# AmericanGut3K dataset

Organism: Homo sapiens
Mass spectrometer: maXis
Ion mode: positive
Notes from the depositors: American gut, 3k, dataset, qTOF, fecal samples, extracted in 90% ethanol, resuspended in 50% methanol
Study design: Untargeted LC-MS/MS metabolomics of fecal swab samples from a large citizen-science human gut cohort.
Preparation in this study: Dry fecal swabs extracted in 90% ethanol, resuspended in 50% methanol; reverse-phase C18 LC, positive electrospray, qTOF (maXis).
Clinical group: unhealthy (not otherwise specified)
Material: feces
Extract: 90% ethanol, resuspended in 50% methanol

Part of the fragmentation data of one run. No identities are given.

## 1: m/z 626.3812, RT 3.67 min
624.375:10 624.031:28 623.873:7 623.031:100 265.165:9 221.139:17 199.125:12 177.112:28 133.085:43 89.059:36

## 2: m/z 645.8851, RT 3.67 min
645.883:100 643.904:19 643.405:15 637.871:13 637.373:30 635.398:15 177.114:30 166.088:16 133.086:27 89.060:60

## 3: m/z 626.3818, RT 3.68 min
624.034:30 623.032:100 622.025:6 541.008:9 243.153:6 221.138:9 199.124:7 177.112:18 133.086:29 89.059:19

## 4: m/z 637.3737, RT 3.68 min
637.370:21 634.340:12 221.139:13 210.118:11 188.100:20 177.111:29 166.091:13 144.076:16 133.086:100 89.058:81

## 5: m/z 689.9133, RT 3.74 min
689.914:44 687.436:32 320.178:12 265.163:14 221.140:14 177.111:33 166.092:14 133.086:100 124.081:20 89.058:51

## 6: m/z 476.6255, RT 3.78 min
221.137:18 212.127:18 177.113:54 155.099:25 133.085:100 124.082:23 102.068:35 89.059:81 87.042:17 80.052:18

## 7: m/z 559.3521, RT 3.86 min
559.352:14 542.321:6 541.323:13 523.309:14 347.206:6 303.181:8 259.154:11 216.129:8 215.127:100 125.097:6

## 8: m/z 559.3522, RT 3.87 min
559.351:18 557.646:17 557.310:15 541.323:26 523.311:21 303.180:11 259.154:11 215.128:100 133.085:12 89.059:15

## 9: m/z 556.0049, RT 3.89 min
541.328:20 523.306:17 221.139:20 215.127:100 199.125:20 177.113:48 144.077:16 133.085:50 124.080:16 89.059:59

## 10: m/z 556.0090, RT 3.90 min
254.141:20 232.128:20 216.132:32 215.125:100 177.113:74 166.091:36 133.086:58 102.070:24 89.060:85 80.055:21

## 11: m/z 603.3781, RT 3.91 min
603.377:17 585.350:15 567.334:15 347.204:6 303.179:12 259.155:18 216.129:8 215.127:100 133.085:9 89.059:13

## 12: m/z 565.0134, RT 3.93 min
221.143:20 177.111:87 175.098:21 166.087:18 155.099:30 146.095:24 133.085:100 89.061:63 87.042:29 80.055:39

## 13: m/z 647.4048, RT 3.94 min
647.404:25 629.377:12 611.365:10 303.179:18 259.155:18 216.130:9 215.128:100 197.117:8 133.085:8 89.059:13

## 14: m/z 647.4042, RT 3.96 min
647.402:20 629.368:8 612.372:4 611.363:12 347.209:5 303.180:18 259.154:16 216.128:12 215.128:100 89.059:8

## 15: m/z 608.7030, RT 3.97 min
265.159:22 221.139:22 180.100:18 177.111:60 155.102:29 133.086:100 124.079:30 117.092:26 89.058:45 87.042:19

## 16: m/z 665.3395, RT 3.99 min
665.335:100 662.385:8 607.302:4 604.344:5 585.251:6 523.303:5 208.998:4 184.110:4 133.089:11 115.074:6

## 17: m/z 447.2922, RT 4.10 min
447.296:100 445.233:3 429.114:5 427.751:4 427.246:16 215.128:4 194.052:4 193.046:4 177.114:4 133.091:4

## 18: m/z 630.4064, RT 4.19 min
630.410:59 595.369:9 200.133:16 199.131:100 194.110:7 177.113:12 133.086:41 102.066:9 89.056:12 80.053:7

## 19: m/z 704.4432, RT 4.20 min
704.451:100 669.408:8 645.242:6 641.191:7 361.218:7 273.170:18 229.143:74 177.106:9 133.087:9 85.065:6

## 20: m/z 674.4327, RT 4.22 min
674.425:55 671.281:7 243.154:8 200.135:13 200.112:7 199.130:100 177.111:15 157.084:8 133.085:18 117.088:8

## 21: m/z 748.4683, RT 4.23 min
748.461:100 746.428:14 745.355:25 671.283:16 317.195:41 273.170:27 229.145:74 133.086:15 106.965:14 89.061:20

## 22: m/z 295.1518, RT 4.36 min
295.154:100 263.116:3 235.130:18 224.943:4 222.026:3 187.005:5 175.108:6 153.127:3 135.114:6 130.882:4

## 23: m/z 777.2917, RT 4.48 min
777.295:100 770.708:10 600.670:9 479.026:10 378.704:10 375.204:18 315.067:11 211.135:11 143.108:12 131.007:12

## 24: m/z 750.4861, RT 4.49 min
750.493:100 748.441:32 747.257:24 620.026:23 429.127:20 317.127:20 144.110:42 143.106:74 102.064:17 89.060:24

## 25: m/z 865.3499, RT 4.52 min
865.342:100 862.856:9 862.381:14 846.997:10 343.118:9 266.068:9 215.028:9 194.104:9 172.987:11 89.058:17

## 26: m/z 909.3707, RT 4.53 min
909.376:100 905.391:13 575.253:14 507.282:11 430.110:9 429.116:17 421.099:10 386.092:17 193.050:9 80.054:11

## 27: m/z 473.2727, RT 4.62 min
473.270:100 471.242:7 422.240:9 393.309:7 267.162:10 243.153:7 233.067:8 217.050:8 211.072:10 147.054:7

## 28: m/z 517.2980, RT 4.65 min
517.299:100 514.218:9 443.228:9 399.215:9 383.102:10 382.172:9 341.180:10 236.106:10 159.110:9 121.098:11

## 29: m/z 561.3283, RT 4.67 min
561.324:100 559.213:8 509.147:5 418.183:6 380.915:5 265.164:13 199.123:6 188.104:5 135.090:6 133.087:14

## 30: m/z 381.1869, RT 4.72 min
379.304:57 379.165:53 361.281:100 322.167:50 252.104:53 181.125:40 145.050:37 93.068:35 89.059:35 87.049:40

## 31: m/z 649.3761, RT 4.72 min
649.375:100 647.700:11 590.837:12 332.070:13 307.198:10 195.123:10 175.145:12 172.993:12 144.087:11 132.110:10

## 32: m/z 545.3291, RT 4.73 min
545.327:100 543.303:7 513.293:6 332.235:6 265.166:5 261.962:7 243.183:6 117.091:7 95.085:6 79.055:6

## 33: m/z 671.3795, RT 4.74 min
671.376:52 669.269:100 610.265:16 609.260:21 309.154:14 225.185:18 169.122:27 154.088:14 133.086:14 87.042:15

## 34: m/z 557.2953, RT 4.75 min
557.295:100 554.812:6 541.405:7 541.378:8 263.922:6 259.170:5 216.134:6 129.093:6 117.091:8 89.060:9

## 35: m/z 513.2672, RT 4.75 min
513.267:100 511.249:5 510.935:6 510.269:7 502.244:8 473.265:5 380.217:6 308.972:6 171.141:5 157.102:6

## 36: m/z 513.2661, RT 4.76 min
513.266:100 511.208:7 473.180:6 441.706:6 399.151:6 322.273:6 316.066:6 242.187:6 155.098:6 143.094:7

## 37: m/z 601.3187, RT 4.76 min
601.317:100 599.265:14 599.219:6 525.291:4 479.219:6 323.142:4 215.129:5 183.115:4 177.110:5 133.086:5

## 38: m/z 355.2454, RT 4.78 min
355.249:100 346.675:10 293.141:6 206.100:8 188.919:8 186.934:6 179.105:6 161.133:12 153.128:6 87.045:10

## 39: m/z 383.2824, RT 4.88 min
365.255:9 172.140:10 171.138:100

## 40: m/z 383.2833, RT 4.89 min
365.252:10 172.142:13 171.138:100

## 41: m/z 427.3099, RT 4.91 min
410.280:3 409.279:14 172.141:11 171.138:100

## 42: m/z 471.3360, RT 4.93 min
471.336:3 454.309:4 453.306:14 172.142:11 171.138:100 133.086:3

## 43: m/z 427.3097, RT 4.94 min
410.285:4 409.279:13 172.142:9 171.137:100 89.058:4

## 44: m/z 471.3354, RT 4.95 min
454.310:5 453.306:17 172.141:11 171.138:100 133.086:3 89.058:4

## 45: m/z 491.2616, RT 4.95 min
491.264:47 489.267:100

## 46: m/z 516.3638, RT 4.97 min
514.359:22 498.337:5 497.332:18 172.141:11 171.138:100 133.086:5 89.059:4

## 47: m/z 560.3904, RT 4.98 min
558.385:39 542.362:5 541.358:19 172.141:10 171.138:100 133.085:5 89.059:5

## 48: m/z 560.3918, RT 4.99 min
558.385:42 542.361:6 541.359:21 172.141:10 171.138:100 133.085:6 89.059:4

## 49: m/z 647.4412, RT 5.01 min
647.441:18 630.415:4 629.412:10 172.141:10 171.138:100 133.085:6 89.059:6

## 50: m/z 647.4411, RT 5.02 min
647.440:29 630.413:7 629.410:17 177.112:3 172.141:10 171.138:100 133.086:7 89.059:6

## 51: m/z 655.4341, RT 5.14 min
655.435:14 390.272:14 389.268:70 372.266:16 371.258:100 353.245:18 326.259:9 325.254:56 147.116:17 98.983:12

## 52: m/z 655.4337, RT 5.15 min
655.428:15 391.274:8 390.272:22 389.269:54 372.261:27 371.258:100 353.249:16 325.253:66 147.117:9 98.984:14

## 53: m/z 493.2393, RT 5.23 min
493.239:100 446.152:18 445.146:17 444.149:22 433.211:17 421.121:15 235.070:10 180.007:10 159.118:10 107.083:12

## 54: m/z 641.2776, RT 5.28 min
641.277:100 639.300:47 581.259:20 579.277:8 521.242:12 327.204:5 259.169:6 199.148:18 157.102:5 129.072:4

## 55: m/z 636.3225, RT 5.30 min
579.278:37 560.278:28 559.274:30 557.293:34 335.167:21 319.189:21 259.168:33 257.185:35 199.146:100 157.103:24

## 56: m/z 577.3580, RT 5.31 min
577.356:100 575.388:8 575.339:7 575.297:6 501.272:6 275.200:12 210.104:5 201.168:5 173.132:5 133.084:7

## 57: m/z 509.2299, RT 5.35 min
509.237:100 506.326:7 488.335:9 451.223:12 449.219:25 389.195:27 329.167:14 241.182:15 186.157:8 168.101:8

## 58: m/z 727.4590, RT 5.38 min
725.337:9 724.322:4 434.286:4 433.289:14 417.284:4 416.286:30 415.283:100 357.282:6 323.263:6 269.212:5

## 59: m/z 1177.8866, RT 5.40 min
787.599:7 786.597:24 785.594:45 376.295:4 375.288:15 359.284:3 358.282:28 357.279:100 339.268:5

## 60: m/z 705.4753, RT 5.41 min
375.284:8 374.277:6 373.273:31 358.282:27 357.279:100 356.266:11 355.263:24 337.250:8 225.165:5 175.148:6

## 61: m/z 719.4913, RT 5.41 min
410.331:6 375.288:10 374.277:7 373.274:30 358.283:30 357.277:100 356.266:8 355.264:36 337.250:13 171.138:8

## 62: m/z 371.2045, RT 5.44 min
371.204:100 355.262:4 337.264:5 240.170:3 229.154:2 206.168:2 203.182:2 199.150:2 147.117:4 135.113:4

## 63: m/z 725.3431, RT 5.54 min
725.332:100 723.440:27 666.320:19 665.313:58 605.296:29 545.269:21 525.293:17 485.256:21 225.163:20 131.068:15

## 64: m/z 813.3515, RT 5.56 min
813.353:100 811.372:35 810.398:14 809.356:21 754.336:21 753.325:33 573.241:13 371.229:14 252.178:14 131.088:13

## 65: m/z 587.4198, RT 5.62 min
587.420:16 570.393:6 569.391:19 200.173:13 199.170:100 133.085:4 89.059:4

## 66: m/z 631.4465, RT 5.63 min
631.446:14 614.421:4 613.417:9 200.172:12 199.169:100 133.086:6 89.060:5

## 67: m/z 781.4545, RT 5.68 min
781.453:100 779.507:8 778.505:10 777.510:11 723.453:6 497.773:5 200.171:7 199.170:11 133.088:6 89.062:8

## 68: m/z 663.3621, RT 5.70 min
663.363:100 660.357:15 585.328:13 547.289:13 359.229:14 300.201:13 227.177:24 199.126:13 185.136:14 145.102:16

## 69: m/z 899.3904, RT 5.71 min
899.394:100 897.428:44 840.366:14 839.355:24 777.380:18 397.229:16 277.200:23 235.148:14 195.122:14 193.101:14

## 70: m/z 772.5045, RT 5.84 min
772.511:53 769.367:19 291.219:16 233.176:23 215.126:52 175.133:39 171.138:100 133.087:20 118.088:10 117.090:69

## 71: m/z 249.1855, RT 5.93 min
249.188:100 194.129:5 193.122:31 186.187:7 121.100:5

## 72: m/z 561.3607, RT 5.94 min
561.361:100 559.383:5 559.342:4 558.338:10 505.286:3 441.290:2 393.255:2 319.242:3 214.194:2 177.110:4

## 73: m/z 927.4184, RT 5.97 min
927.422:100 925.442:82 924.562:20 923.560:16 867.390:25 865.416:26 807.379:16 625.337:19 173.134:15 171.121:17

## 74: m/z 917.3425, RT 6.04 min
914.430:4 913.438:4 579.140:9 578.137:35 577.135:100 385.097:6 377.244:4 193.049:17 149.024:18 129.074:4

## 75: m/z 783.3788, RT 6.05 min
783.375:100 781.404:70 779.517:12 779.389:26 723.359:25 721.383:12 663.341:12 603.328:13 483.267:15 171.137:13

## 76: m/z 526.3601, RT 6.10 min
526.361:37 524.296:10 523.296:11 465.244:16 405.227:7 203.179:29 200.171:14 199.170:100 177.114:8 133.086:9

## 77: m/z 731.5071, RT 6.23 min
729.500:13 228.204:15 227.201:100 177.112:5 133.086:8 89.059:6

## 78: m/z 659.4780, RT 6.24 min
659.478:15 642.451:3 641.447:9 228.204:15 227.201:100 133.086:6 89.059:6

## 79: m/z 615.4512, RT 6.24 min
615.451:12 598.425:3 597.422:12 228.204:15 227.201:100 133.085:6 89.059:6

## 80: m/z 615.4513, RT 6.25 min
615.451:17 598.424:6 597.422:17 228.204:17 227.201:100 177.112:3 133.085:6 89.059:5

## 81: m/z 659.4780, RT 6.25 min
659.478:14 642.449:3 641.448:8 228.204:15 227.201:100 133.085:5 89.059:6

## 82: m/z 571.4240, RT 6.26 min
571.425:7 554.399:4 553.395:13 228.204:16 227.201:100 133.086:4 89.059:4

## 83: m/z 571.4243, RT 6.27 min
571.424:11 554.399:6 553.395:18 228.204:16 227.201:100 133.086:5 89.059:4

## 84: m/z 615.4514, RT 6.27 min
615.451:10 598.424:4 597.421:11 228.205:16 227.201:100 133.086:4 89.059:4

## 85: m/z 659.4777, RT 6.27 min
659.478:15 641.449:8 597.420:4 228.204:19 227.201:100 133.086:6 89.059:4

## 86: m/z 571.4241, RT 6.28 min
571.424:9 554.398:5 553.395:15 228.204:17 227.201:100 133.086:4 89.059:4

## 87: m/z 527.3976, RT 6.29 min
527.399:4 510.372:5 509.369:15 228.204:16 227.201:100

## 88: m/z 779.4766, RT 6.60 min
779.477:100 777.508:7 776.524:3 776.487:5 775.526:6 603.351:2 325.277:4 228.203:3 227.201:7 89.059:1

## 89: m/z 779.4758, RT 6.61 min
779.475:100 777.500:6 776.537:2 776.480:4 775.526:9 325.276:2 228.204:7 227.201:12 157.098:1 89.058:2

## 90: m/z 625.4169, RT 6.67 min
623.033:24 622.029:100 540.004:7 475.995:3 393.970:3 245.937:6 227.200:19

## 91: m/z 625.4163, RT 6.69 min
623.030:28 622.029:100 558.015:4 540.006:9 455.987:3 393.971:3 331.953:4 245.936:5 243.941:3 227.200:15

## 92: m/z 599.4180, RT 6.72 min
599.414:18 255.234:6 228.204:18 227.201:100 133.084:3

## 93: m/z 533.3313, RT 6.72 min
533.332:100 531.386:30 531.305:7 530.301:12 256.236:17 255.233:96 227.201:70 177.110:7 133.085:12 89.058:15

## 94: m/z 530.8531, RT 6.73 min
530.855:11 529.299:99 522.340:4 457.281:9 303.105:4 256.234:12 255.231:100 227.201:4 177.112:6 133.085:10

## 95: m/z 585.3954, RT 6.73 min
585.396:100 583.346:3 582.335:17 462.291:4 285.259:3 256.237:6 255.236:5 228.206:5 227.200:19 133.087:3

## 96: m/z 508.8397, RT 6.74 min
508.837:4 507.293:10 256.235:30 255.232:96 228.201:13 227.201:100 211.205:6 177.111:8 133.084:14 89.060:11

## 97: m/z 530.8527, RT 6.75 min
530.850:5 529.297:100 457.274:18 275.108:5 256.235:20 255.232:64 254.148:6 177.112:7 97.101:4 89.059:8

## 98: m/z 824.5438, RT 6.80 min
824.543:100 820.594:2 595.331:3 256.235:3 255.233:3

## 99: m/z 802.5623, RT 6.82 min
802.563:6 256.236:17 255.232:100 177.112:4 133.086:7 89.059:7

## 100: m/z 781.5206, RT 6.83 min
781.520:11 779.514:100
